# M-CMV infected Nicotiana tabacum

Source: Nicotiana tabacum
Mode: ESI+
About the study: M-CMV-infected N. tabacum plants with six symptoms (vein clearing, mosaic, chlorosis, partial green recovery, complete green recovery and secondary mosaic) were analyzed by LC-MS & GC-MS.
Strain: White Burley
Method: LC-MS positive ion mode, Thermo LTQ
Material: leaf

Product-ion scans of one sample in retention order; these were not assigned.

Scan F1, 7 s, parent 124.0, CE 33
67.9 8
95.0 3
105.8 3
106.9 100
123.9 52

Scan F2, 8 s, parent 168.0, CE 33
83.8 6
121.0 19
122.1 12
123.1 6
134.9 10
138.9 8
140.0 13
149.0 26
149.9 100
151.1 47

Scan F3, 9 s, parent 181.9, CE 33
133.0 48
134.0 100
135.0 39
136.1 5
149.0 4
153.0 2
161.9 3
163.0 9
163.9 33
164.9 4

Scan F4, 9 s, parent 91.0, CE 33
61.9 4
72.9 7
90.9 100

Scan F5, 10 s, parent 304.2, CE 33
111.0 2
199.1 23
286.3 27
287.0 100

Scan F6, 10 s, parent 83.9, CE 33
83.0 3
83.9 100

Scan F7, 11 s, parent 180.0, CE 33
122.9 4
132.0 6
133.0 40
134.1 39
135.1 14
147.0 8
150.9 10
161.0 18
162.2 29
163.0 100

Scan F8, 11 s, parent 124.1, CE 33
67.8 8
106.0 3
106.9 100
123.9 43

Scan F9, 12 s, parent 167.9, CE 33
83.7 4
120.9 23
122.0 10
123.0 6
135.0 10
139.0 8
140.1 13
148.9 38
149.9 100
151.0 56

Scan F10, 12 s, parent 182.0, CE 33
132.9 47
134.0 100
135.0 42
135.9 4
148.8 3
160.8 2
161.9 4
163.0 7
163.9 45
165.1 5

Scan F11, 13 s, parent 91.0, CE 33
61.9 3
72.9 8
73.9 5
90.9 100

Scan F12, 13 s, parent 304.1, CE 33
199.1 21
285.2 2
286.3 16
286.9 100

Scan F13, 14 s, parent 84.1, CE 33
83.0 4
83.9 100

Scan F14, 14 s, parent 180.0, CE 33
122.9 4
132.0 7
133.0 48
134.1 50
135.1 14
146.8 5
150.9 6
161.0 16
162.0 18
163.0 100

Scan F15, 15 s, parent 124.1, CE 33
67.9 7
106.9 100
123.9 44

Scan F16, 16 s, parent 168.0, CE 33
84.9 5
120.9 23
121.9 10
123.0 7
134.8 9
139.1 8
140.0 15
149.1 47
149.9 100
151.0 65

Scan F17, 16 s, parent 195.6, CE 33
132.8 6
134.1 6
149.0 6
151.0 5
152.0 5
163.0 100
163.8 27
177.1 43
178.0 30
179.1 17

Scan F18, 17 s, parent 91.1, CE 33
61.9 5
72.8 11
73.8 7
91.0 100

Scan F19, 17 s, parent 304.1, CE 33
111.1 3
199.0 20
285.5 3
286.7 100

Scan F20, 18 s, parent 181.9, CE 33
133.1 49
134.1 100
135.0 41
136.0 7
148.9 3
160.9 2
162.0 4
163.1 11
163.9 36
165.1 7

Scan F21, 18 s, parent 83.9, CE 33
83.9 100

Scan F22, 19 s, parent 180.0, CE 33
123.0 4
131.9 10
132.9 48
134.0 38
134.9 12
146.9 8
151.0 10
161.0 21
162.0 20
163.0 100

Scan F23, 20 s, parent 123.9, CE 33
68.0 7
94.9 2
106.9 100
123.9 52

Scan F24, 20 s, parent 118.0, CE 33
72.0 3
74.9 1
84.9 2
98.9 2
99.9 4
100.9 2
117.9 100

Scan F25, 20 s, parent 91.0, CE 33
62.0 2
73.0 10
74.0 4
90.8 100

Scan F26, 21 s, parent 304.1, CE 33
111.0 3
199.1 21
286.3 36
287.0 100

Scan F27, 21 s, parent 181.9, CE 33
133.0 48
134.0 100
135.0 38
136.0 5
148.9 4
161.0 3
161.9 4
163.2 11
164.0 26
165.1 4

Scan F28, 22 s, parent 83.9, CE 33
83.0 5
83.8 100

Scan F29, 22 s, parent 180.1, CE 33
123.1 5
132.9 62
134.0 77
135.1 19
147.0 5
151.0 7
160.9 12
161.9 19
163.0 100
180.1 4

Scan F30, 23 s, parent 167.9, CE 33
84.0 6
120.9 24
122.0 14
123.0 6
135.0 11
139.0 9
140.2 14
148.9 38
149.9 100
151.0 73

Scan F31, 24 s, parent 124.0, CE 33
67.8 9
95.0 3
106.1 6
107.0 100
123.9 57

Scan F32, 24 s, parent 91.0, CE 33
61.8 3
72.9 13
73.8 7
91.0 100

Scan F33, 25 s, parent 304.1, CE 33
199.0 19
286.9 100

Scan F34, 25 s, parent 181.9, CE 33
133.0 50
134.0 100
135.1 39
136.1 6
148.8 3
162.0 3
163.0 8
163.9 34
165.1 4

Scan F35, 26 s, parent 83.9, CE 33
83.0 5
83.8 100

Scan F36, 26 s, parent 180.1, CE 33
132.1 8
132.9 61
134.0 93
135.1 20
147.0 6
151.0 8
152.1 5
161.0 15
162.1 28
163.0 100

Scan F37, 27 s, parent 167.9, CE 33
83.8 6
120.9 26
122.1 11
134.9 6
138.9 10
140.1 17
149.0 37
149.9 100
151.0 77
168.0 5

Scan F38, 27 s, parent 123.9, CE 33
67.8 7
106.9 100
124.0 52

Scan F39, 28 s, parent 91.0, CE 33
61.9 6
71.9 1
73.0 11
73.9 3
91.0 100

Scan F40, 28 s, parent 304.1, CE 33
111.1 3
199.1 21
286.2 12
286.9 100

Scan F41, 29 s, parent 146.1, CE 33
57.8 4
71.8 48
74.8 25
112.0 13
126.9 3
128.3 2
129.0 100
146.1 5

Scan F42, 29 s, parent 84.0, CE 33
83.9 100

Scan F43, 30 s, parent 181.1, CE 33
132.2 5
133.1 56
134.0 100
135.0 29
136.1 2
149.0 5
161.0 3
162.0 8
163.1 49
164.1 9

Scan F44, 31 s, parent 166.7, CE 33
120.0 4
121.0 11
123.0 3
134.9 7
138.0 2
139.0 6
148.8 100
166.8 7

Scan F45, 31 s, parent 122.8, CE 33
104.0 6
104.9 100
122.9 23

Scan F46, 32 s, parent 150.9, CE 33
123.1 2
132.8 100
150.9 8

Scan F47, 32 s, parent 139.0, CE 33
68.7 9
83.0 7
92.8 42
95.0 6
109.9 6
110.9 9
120.3 56
121.0 100
129.3 15
139.0 43

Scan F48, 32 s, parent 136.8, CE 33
88.9 6
89.9 7
90.9 7
93.0 20
95.1 6
108.0 5
108.9 15
117.9 70
119.0 15
136.9 100

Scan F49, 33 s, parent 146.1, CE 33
57.9 3
71.9 45
75.0 23
112.0 13
114.8 4
129.0 100
146.1 6

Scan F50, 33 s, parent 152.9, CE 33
106.9 2
107.8 3
109.0 3
124.0 7
125.0 4
133.9 100
134.8 71
152.9 10

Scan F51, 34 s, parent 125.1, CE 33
84.9 93
93.0 3
95.9 6
97.0 12
106.2 32
106.8 100
108.9 20
114.9 3
118.6 3
125.1 57

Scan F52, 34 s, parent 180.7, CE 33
133.0 56
133.9 100
134.9 65
148.0 27
149.1 13
152.1 7
152.9 12
161.9 38
163.0 33
165.8 6

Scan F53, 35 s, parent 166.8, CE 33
121.0 5
123.1 2
134.8 24
138.9 4
148.8 100
152.9 4
166.9 6

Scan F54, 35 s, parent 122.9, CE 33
104.8 100
122.9 6

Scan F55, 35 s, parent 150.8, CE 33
132.8 100
150.9 7

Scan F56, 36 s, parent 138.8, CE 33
68.9 2
92.8 12
96.9 2
119.9 9
120.8 100
129.5 3
139.1 16

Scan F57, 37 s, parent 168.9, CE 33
122.8 100
151.0 2

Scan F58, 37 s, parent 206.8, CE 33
122.8 100

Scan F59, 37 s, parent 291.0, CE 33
206.9 100

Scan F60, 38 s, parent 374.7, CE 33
206.9 2
290.8 100
